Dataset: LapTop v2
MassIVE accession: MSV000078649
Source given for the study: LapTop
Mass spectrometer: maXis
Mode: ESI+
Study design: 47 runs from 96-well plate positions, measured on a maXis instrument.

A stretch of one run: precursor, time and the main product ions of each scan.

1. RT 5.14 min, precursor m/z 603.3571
	125.0962: 35
	153.0909: 28
	171.1011: 56
	172.1055: 20
	227.1277: 100
	228.1318: 18
	245.1381: 12
	379.2104: 12
	397.2186: 50
	398.2259: 21
	415.2299: 38
	416.2327: 13
	585.3205: 12
	601.3646: 19

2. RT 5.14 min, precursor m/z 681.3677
	121.1074: 23
	171.1030: 27
	184.0716: 36
	211.0916: 30
	227.1260: 27
	267.1187: 56
	305.1392: 45
	437.2114: 39
	493.2409: 100
	494.2444: 32
	495.2537: 22
	679.3537: 27
	679.3878: 23
	679.4083: 25

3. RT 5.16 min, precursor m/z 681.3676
	107.0816: 45
	119.0835: 40
	121.1030: 44
	125.0007: 48
	181.1220: 42
	184.0730: 42
	209.0823: 40
	211.0926: 48
	227.1234: 88
	267.1249: 70
	437.2226: 42
	493.2458: 100
	679.3604: 94
	679.4042: 74

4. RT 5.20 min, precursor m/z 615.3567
	93.0688: 29
	125.0925: 31
	137.0995: 28
	153.0889: 29
	171.0987: 50
	191.1032: 27
	211.1461: 28
	227.1296: 100
	228.1313: 27
	335.2159: 31
	409.2227: 42
	427.2348: 33
	612.3380: 30
	613.3356: 29

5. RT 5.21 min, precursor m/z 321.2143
	103.0553: 62
	105.0686: 43
	115.0545: 100
	128.0627: 49
	129.0683: 36
	131.0490: 29
	133.0658: 43
	134.0638: 29
	145.0622: 32
	151.0743: 40
	161.0584: 61
	171.0796: 31
	176.0807: 49
	223.0737: 33

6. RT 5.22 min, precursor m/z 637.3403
	96.0844: 38
	119.0850: 52
	131.0850: 53
	163.1098: 46
	171.1024: 44
	205.1231: 37
	267.1223: 45
	335.1832: 41
	353.1930: 38
	394.2108: 46
	419.2398: 37
	449.2130: 38
	581.2595: 39
	635.3715: 100

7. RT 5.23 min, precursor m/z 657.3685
	107.0870: 46
	119.0822: 42
	125.0947: 49
	133.0989: 49
	161.0982: 30
	171.1021: 69
	179.1095: 42
	227.1282: 100
	397.2127: 57
	415.2353: 34
	451.2266: 46
	469.2413: 29
	655.3715: 30
	657.3646: 39

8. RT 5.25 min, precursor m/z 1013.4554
	107.0861: 40
	129.0686: 41
	157.1029: 39
	175.1152: 41
	205.1118: 35
	215.1468: 33
	475.2716: 53
	573.3530: 32
	635.3405: 31
	713.3163: 44
	953.3998: 52
	954.3968: 100
	1010.5837: 30
	1011.5870: 54

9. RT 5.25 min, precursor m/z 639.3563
	97.0654: 23
	107.0835: 26
	125.0969: 42
	157.1023: 26
	185.1143: 27
	211.0933: 43
	225.1121: 26
	227.1270: 44
	331.1824: 24
	429.2513: 26
	437.2173: 61
	451.2294: 100
	452.2386: 33
	637.3611: 33

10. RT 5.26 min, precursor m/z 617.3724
	125.0967: 63
	139.1086: 32
	171.1019: 80
	185.1193: 32
	227.1259: 100
	241.1428: 57
	411.2346: 40
	412.2374: 31
	415.2280: 31
	416.2311: 34
	429.2450: 66
	430.2533: 47
	615.3446: 40
	617.3644: 51

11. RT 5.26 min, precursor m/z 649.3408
	145.1029: 59
	149.0890: 44
	163.1120: 63
	167.1030: 45
	193.1196: 56
	227.1587: 45
	249.1107: 94
	289.1051: 44
	339.1985: 45
	423.1987: 44
	437.2094: 73
	461.2162: 100
	645.3906: 46
	647.3965: 99

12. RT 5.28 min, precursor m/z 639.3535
	128.0647: 40
	159.1107: 37
	211.0933: 59
	227.1272: 39
	245.1297: 30
	251.1246: 44
	263.1203: 31
	383.1788: 33
	437.2096: 100
	451.2253: 51
	477.2404: 30
	637.3116: 39
	637.3502: 59
	637.3905: 35

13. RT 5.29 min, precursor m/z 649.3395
	135.0743: 35
	137.0599: 47
	149.0963: 35
	167.1091: 33
	175.0732: 33
	191.1051: 31
	207.1007: 31
	209.1112: 34
	267.1642: 37
	291.1325: 34
	375.1807: 31
	476.2621: 42
	647.3450: 80
	647.3998: 100

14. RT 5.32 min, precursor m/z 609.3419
	91.0538: 18
	163.1085: 18
	165.1304: 19
	291.1946: 15
	292.1962: 16
	293.1325: 15
	293.1720: 35
	293.2074: 29
	295.1454: 18
	307.1119: 14
	337.1027: 100
	338.1084: 36
	403.2645: 17
	607.3909: 27

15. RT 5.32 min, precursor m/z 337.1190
	95.0464: 38
	105.0330: 100
	118.0717: 44
	127.8809: 37
	135.0813: 43
	146.1601: 41
	160.9892: 85
	171.1278: 36
	179.0076: 41
	194.1037: 52
	206.0256: 44
	265.7721: 42
	277.1935: 47
	282.0317: 38

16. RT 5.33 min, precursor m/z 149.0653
	46.9462: 4
	51.0391: 6
	64.8969: 4
	73.8959: 5
	77.9537: 6
	89.9612: 7
	90.9769: 5
	105.0337: 100
	106.0362: 20
	106.0536: 8
	107.0409: 6
	146.0495: 5

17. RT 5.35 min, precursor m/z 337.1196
	105.0335: 51
	107.0409: 47
	111.0444: 47
	117.0000: 52
	121.0681: 49
	147.0752: 50
	148.9769: 50
	149.0545: 50
	160.9904: 100
	183.1017: 49
	197.0170: 59
	215.0159: 52
	223.1214: 48
	229.1921: 47

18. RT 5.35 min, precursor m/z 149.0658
	74.0515: 7
	90.0593: 10
	105.0331: 100
	105.9553: 7
	106.0345: 18
	132.0843: 5
	133.1101: 11
	139.8324: 7

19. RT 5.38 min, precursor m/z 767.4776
	133.1001: 43
	171.1155: 38
	211.0954: 33
	335.2249: 28
	353.2259: 79
	437.2140: 45
	438.2123: 32
	453.2843: 28
	457.2367: 29
	511.3350: 29
	579.3497: 100
	580.3477: 31
	749.4465: 43
	765.4267: 88

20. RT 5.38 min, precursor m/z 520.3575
	98.9852: 11
	125.0011: 28
	149.0929: 16
	166.0623: 13
	184.0733: 100
	185.0772: 10
	275.1210: 16
	293.2061: 12
	335.2220: 10
	337.0995: 15
	347.2106: 11
	403.2167: 18
	517.3063: 18
	518.3186: 10

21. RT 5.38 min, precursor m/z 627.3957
	107.0877: 33
	125.0949: 47
	153.0909: 47
	171.1010: 47
	227.1298: 71
	228.1318: 40
	267.1649: 33
	311.1362: 33
	316.2225: 85
	337.1037: 100
	435.3270: 34
	453.3354: 35
	610.3651: 57
	625.3594: 49

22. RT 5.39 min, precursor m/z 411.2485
	107.0861: 68
	137.0552: 79
	147.0847: 72
	156.0938: 67
	157.0966: 63
	173.1314: 71
	185.0928: 80
	205.1232: 63
	211.0915: 100
	230.0537: 75
	235.1123: 74
	237.1260: 64
	283.2285: 75
	362.2581: 74

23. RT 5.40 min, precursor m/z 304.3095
	91.0548: 37
	111.0401: 8
	117.0711: 9
	141.0675: 9
	144.8431: 8
	164.1123: 11
	165.0967: 11
	177.0468: 9
	185.1848: 10
	192.7898: 9
	194.0952: 10
	212.2372: 100
	213.2370: 17
	216.0784: 8

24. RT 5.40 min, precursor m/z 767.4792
	125.0960: 17
	171.0993: 26
	183.0719: 20
	185.1009: 17
	211.0941: 35
	227.1356: 28
	353.2290: 19
	354.2342: 18
	381.2302: 22
	411.2387: 22
	437.2114: 27
	579.3474: 100
	580.3495: 32
	765.4268: 53

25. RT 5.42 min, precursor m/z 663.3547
	125.0950: 36
	131.0850: 36
	171.1019: 40
	227.1291: 35
	249.1062: 77
	249.1386: 45
	345.2003: 37
	347.1845: 56
	348.2135: 34
	349.1997: 36
	419.2454: 44
	437.2211: 36
	475.2291: 72
	661.3988: 100

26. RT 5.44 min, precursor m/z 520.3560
	98.9829: 6
	104.1064: 14
	124.9992: 33
	166.0646: 6
	184.0730: 100
	185.0759: 8
	337.2753: 5
	502.3232: 8

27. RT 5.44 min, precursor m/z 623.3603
	125.0967: 29
	163.1152: 27
	209.1185: 29
	227.1310: 36
	337.0998: 22
	405.2115: 26
	435.2344: 100
	436.2372: 21
	437.2155: 69
	453.2628: 24
	543.3199: 25
	620.3842: 54
	621.3380: 38
	621.3901: 37

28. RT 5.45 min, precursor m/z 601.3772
	125.0965: 40
	135.0804: 23
	161.1377: 21
	171.1023: 23
	227.1265: 100
	245.1338: 29
	277.2217: 19
	393.2875: 19
	397.2183: 19
	413.2501: 23
	585.3290: 27
	598.3174: 26
	599.3140: 25
	599.3492: 71

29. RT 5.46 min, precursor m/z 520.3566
	98.9809: 7
	104.1070: 24
	124.9989: 25
	133.0665: 6
	151.1091: 5
	166.0627: 5
	167.0838: 5
	171.1093: 5
	184.0731: 100
	185.0763: 10
	211.0983: 5
	389.2390: 6
	502.3239: 9
	517.3206: 7

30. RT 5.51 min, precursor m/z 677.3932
	107.0877: 23
	125.1009: 19
	151.1089: 18
	153.0734: 19
	159.1147: 15
	183.0992: 21
	207.1688: 18
	217.1342: 15
	433.2416: 16
	452.3253: 26
	515.3160: 100
	516.3181: 38
	675.3691: 34
	675.3893: 32

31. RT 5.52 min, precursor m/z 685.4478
	121.1008: 51
	137.0606: 42
	163.1127: 42
	223.8644: 40
	279.1722: 42
	295.1654: 47
	301.1750: 39
	355.1577: 50
	419.2495: 40
	453.3409: 38
	511.3434: 46
	513.3233: 41
	527.3123: 40
	683.3848: 100

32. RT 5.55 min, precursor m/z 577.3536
	98.9844: 43
	110.1047: 47
	133.1008: 45
	155.0130: 83
	275.1262: 58
	277.1736: 43
	314.2740: 68
	322.1691: 42
	361.2049: 42
	375.2135: 56
	376.2192: 46
	479.2615: 41
	575.3159: 68
	575.3553: 100

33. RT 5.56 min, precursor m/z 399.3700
	85.9000: 10
	95.0561: 9
	114.9528: 9
	120.9959: 10
	149.0593: 9
	165.0775: 10
	202.0913: 10
	239.1360: 10
	296.2949: 100
	297.2990: 33
	339.1490: 9
	353.2380: 9
	379.3115: 9
	397.2119: 10

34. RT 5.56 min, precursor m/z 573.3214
	119.0840: 15
	155.0095: 18
	155.1041: 20
	171.1111: 22
	227.1290: 19
	239.2406: 16
	261.0322: 21
	275.1254: 29
	303.1900: 16
	313.2732: 100
	314.2748: 28
	335.0743: 16
	435.2593: 19
	571.3625: 17

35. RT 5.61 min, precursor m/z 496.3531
	104.1081: 13
	124.9992: 23
	166.0613: 11
	184.0739: 100
	185.0769: 9
	313.2741: 8
	479.3356: 5

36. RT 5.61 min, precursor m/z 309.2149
	57.0002: 6
	95.0494: 6
	121.0659: 6
	122.8844: 6
	123.0442: 34
	129.0667: 6
	151.0699: 13
	151.1082: 12
	152.1023: 7
	165.0923: 19
	171.1305: 6
	179.1052: 9
	193.1225: 100
	207.1661: 6

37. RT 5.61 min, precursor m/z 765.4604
	161.0939: 44
	163.1088: 41
	171.1034: 45
	211.0956: 65
	245.1330: 44
	351.2184: 100
	437.2137: 80
	438.2090: 43
	439.2102: 54
	577.3314: 51
	578.3422: 84
	579.3538: 39
	762.4453: 42
	763.4101: 76

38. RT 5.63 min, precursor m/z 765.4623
	110.1013: 27
	119.0902: 29
	161.0521: 29
	209.1178: 31
	351.2113: 49
	353.2309: 35
	407.2655: 29
	437.2092: 45
	438.2236: 28
	577.3349: 100
	577.3916: 27
	579.3563: 33
	580.3589: 36
	763.4221: 80

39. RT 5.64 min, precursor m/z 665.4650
	107.0512: 76
	121.1053: 50
	151.1106: 53
	153.0862: 60
	159.1121: 58
	165.0884: 55
	167.1066: 49
	303.1901: 55
	353.2410: 70
	396.2716: 48
	662.4415: 62
	663.3531: 100
	663.3927: 74
	663.4223: 99

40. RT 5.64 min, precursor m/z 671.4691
	109.0999: 76
	160.0818: 57
	171.1147: 62
	185.0963: 64
	277.1539: 66
	277.1770: 74
	317.1825: 57
	331.1847: 68
	365.1372: 61
	467.3030: 81
	485.2835: 87
	511.3337: 57
	668.3933: 100
	669.4229: 63

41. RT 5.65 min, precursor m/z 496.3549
	98.9812: 9
	104.1048: 7
	124.9992: 43
	167.0664: 5
	179.1098: 6
	184.0733: 100
	185.0801: 7
	227.0534: 5
	313.2718: 6
	419.2594: 6
	478.3290: 10
	479.3379: 5
	493.3102: 5
	494.3333: 4

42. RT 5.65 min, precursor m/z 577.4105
	133.0985: 49
	157.0942: 42
	165.0834: 44
	221.1080: 49
	267.1561: 46
	275.1240: 90
	291.1836: 41
	293.1779: 44
	405.2196: 42
	459.2668: 49
	463.2632: 41
	574.3457: 45
	575.3146: 100
	575.3565: 59

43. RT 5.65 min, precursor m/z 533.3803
	145.1033: 18
	147.0365: 17
	191.1037: 20
	195.0959: 17
	227.1265: 21
	245.0768: 23
	290.2119: 18
	293.2129: 20
	331.2014: 18
	335.1961: 19
	383.2076: 22
	531.3015: 22
	531.3141: 40
	531.3668: 100

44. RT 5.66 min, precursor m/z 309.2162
	60.9691: 10
	107.0483: 20
	109.0290: 20
	123.0460: 13
	131.0833: 12
	139.0342: 11
	142.0778: 11
	151.0086: 14
	151.1154: 11
	157.0942: 11
	165.0915: 100
	167.0936: 12
	193.1157: 17
	194.1230: 16

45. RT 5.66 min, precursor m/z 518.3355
	104.1088: 94
	135.1112: 57
	146.9851: 64
	157.1051: 54
	163.0797: 88
	185.1334: 80
	208.8926: 58
	230.1203: 54
	364.1750: 54
	409.1923: 57
	417.2842: 55
	515.2985: 68
	515.3605: 100
	516.3674: 76

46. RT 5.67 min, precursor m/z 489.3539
	105.0665: 40
	146.0687: 38
	148.1163: 41
	153.0848: 38
	214.1142: 38
	317.1384: 58
	337.8099: 41
	363.2231: 42
	366.1282: 42
	421.2677: 42
	487.2563: 43
	487.3051: 100
	487.3250: 55
	487.3344: 76

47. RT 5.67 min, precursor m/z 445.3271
	91.0585: 67
	107.0894: 58
	109.0625: 100
	131.0805: 94
	189.0584: 58
	255.1178: 59
	279.1570: 67
	303.1692: 60
	331.1906: 90
	401.2743: 60
	403.1248: 61
	411.9485: 67
	420.9004: 72
	443.2768: 87

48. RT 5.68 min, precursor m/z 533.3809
	105.0737: 12
	121.1015: 14
	123.0431: 11
	150.0734: 11
	215.1440: 11
	265.1416: 13
	303.1554: 21
	383.2122: 15
	402.2309: 12
	513.3289: 15
	514.8629: 12
	530.3567: 15
	531.2915: 22
	531.3609: 100

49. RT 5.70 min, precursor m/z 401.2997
	135.0998: 32
	159.1147: 25
	170.0993: 26
	177.1529: 27
	209.0480: 29
	235.1765: 27
	245.0863: 26
	248.0747: 28
	256.9030: 31
	283.2604: 100
	321.7552: 30
	336.3570: 29
	371.9657: 32
	379.3311: 29

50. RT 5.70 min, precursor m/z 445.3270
	107.0839: 81
	132.0317: 79
	143.0836: 76
	149.1322: 94
	156.1536: 94
	178.1282: 76
	183.1154: 89
	194.0428: 76
	207.1290: 100
	210.1622: 73
	221.1031: 84
	241.1886: 73
	277.1746: 77
	308.1864: 74

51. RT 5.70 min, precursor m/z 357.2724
	105.0729: 77
	133.0964: 68
	159.1197: 80
	197.1409: 69
	202.1281: 69
	225.1131: 78
	227.0566: 89
	245.0739: 71
	246.1459: 85
	254.0551: 71
	275.2074: 71
	287.3264: 91
	312.3266: 75
	355.2368: 100

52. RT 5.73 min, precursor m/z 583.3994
	95.0890: 41
	105.0676: 50
	109.1029: 35
	147.1185: 40
	211.0992: 47
	225.0324: 38
	267.1140: 41
	267.1533: 36
	289.2001: 57
	291.1954: 35
	317.2022: 43
	339.2521: 38
	580.3473: 46
	581.3481: 100

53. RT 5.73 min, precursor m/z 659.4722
	105.0669: 20
	107.0887: 16
	167.1108: 19
	193.0865: 17
	199.1086: 17
	241.1563: 32
	267.1896: 22
	315.1984: 22
	317.2046: 21
	318.2382: 43
	365.1351: 100
	366.1353: 27
	623.4206: 17
	657.3896: 28

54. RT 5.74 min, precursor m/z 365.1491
	91.0509: 51
	105.0331: 100
	159.1186: 56
	160.9886: 51
	171.1174: 52
	183.0585: 53
	223.0975: 60
	227.0804: 49
	239.0438: 60
	245.2854: 51
	293.1464: 67
	299.7923: 53
	348.8786: 52
	363.2610: 49

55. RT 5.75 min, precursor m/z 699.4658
	119.0916: 56
	121.1023: 50
	125.0973: 49
	227.1270: 48
	359.2185: 45
	361.1988: 59
	365.1402: 100
	501.3134: 49
	511.3370: 85
	512.3324: 53
	681.4313: 50
	695.4268: 58
	696.3877: 54
	697.4238: 91

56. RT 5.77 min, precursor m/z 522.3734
	103.0544: 12
	104.1069: 22
	124.9983: 27
	151.1113: 12
	184.0731: 100
	209.1256: 17
	245.1392: 14
	267.1907: 12
	365.1346: 17
	501.3105: 22
	505.3370: 12
	506.3165: 12
	519.3266: 24
	520.3279: 15

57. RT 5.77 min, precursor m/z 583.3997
	135.0766: 19
	155.0100: 12
	171.0628: 16
	175.1075: 12
	177.1263: 15
	185.1362: 19
	218.0914: 13
	227.1267: 13
	267.1276: 14
	294.1723: 13
	365.1311: 19
	567.3934: 12
	580.3348: 29
	581.3644: 100

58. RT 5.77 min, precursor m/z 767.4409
	163.1090: 46
	171.0983: 37
	227.1228: 40
	253.1412: 38
	335.1762: 36
	378.1815: 36
	379.2022: 35
	393.2740: 41
	421.2669: 35
	423.2698: 37
	437.2169: 62
	764.4369: 36
	765.4312: 100
	765.4941: 37

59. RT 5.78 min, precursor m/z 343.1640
	105.0340: 100
	159.0293: 4
	163.0749: 37
	164.0782: 14

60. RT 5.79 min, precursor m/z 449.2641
	139.0763: 67
	159.1195: 66
	161.1376: 100
	165.0894: 68
	178.1306: 70
	189.0146: 66
	189.1267: 70
	243.1534: 67
	266.1772: 67
	287.1777: 67
	335.2205: 66
	359.3599: 72
	447.2595: 77
	447.2897: 67
